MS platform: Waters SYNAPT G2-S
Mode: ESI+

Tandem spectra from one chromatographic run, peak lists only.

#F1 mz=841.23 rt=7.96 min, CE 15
large [above 30% of base peak]:
88.69 120.07 129.10 708.68 739.93 789.89 807.21 815.52 816.37 830.05

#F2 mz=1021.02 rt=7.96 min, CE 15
large [above 30% of base peak]:
951.43 968.45 1018.47 1019.51 1020.75 1021.00 1021.14 1021.21 1021.28 1021.34

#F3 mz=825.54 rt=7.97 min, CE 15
large [above 30% of base peak]:
85.92 86.09 129.10 680.19 773.57 778.33 795.87 796.09 796.97 799.73

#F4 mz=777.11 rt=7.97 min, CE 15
large [above 30% of base peak]:
120.08 136.07 741.84 743.50 748.65 752.67 753.26 771.71 774.60 775.55

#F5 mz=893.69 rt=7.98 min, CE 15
large [above 30% of base peak]:
148.07 764.53 796.76 838.88 841.10 846.84 865.60 873.89 881.90 888.33

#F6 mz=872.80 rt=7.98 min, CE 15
large [above 30% of base peak]:
651.82 724.75 737.38 784.69 796.34 812.92 816.07 851.53 861.88 872.50

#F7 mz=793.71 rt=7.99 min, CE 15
large [above 30% of base peak]:
84.08 86.09 120.08 129.10 136.07 727.73 746.49 765.43 787.20 790.30

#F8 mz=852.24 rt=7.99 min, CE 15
large [above 30% of base peak]:
120.07 129.10 743.85 766.03 789.55 822.49 823.80 828.03 848.17 850.56

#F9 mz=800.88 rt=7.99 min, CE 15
large [above 30% of base peak]:
86.09 120.08 129.10 687.69 710.15 732.11 733.86 748.07 778.89 780.57

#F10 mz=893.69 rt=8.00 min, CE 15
large [above 30% of base peak]:
129.10 675.69 860.42 871.03 890.04 891.21 893.60 893.73 893.81 893.86

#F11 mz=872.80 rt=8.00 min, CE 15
large [above 30% of base peak]:
129.10 770.10 777.36 780.30 830.06 847.43 848.51 853.30 868.37 873.03

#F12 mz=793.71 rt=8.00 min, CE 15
large [above 30% of base peak]:
84.08 86.09 120.08 129.10 136.07 657.80 741.93 752.66 787.30 793.61
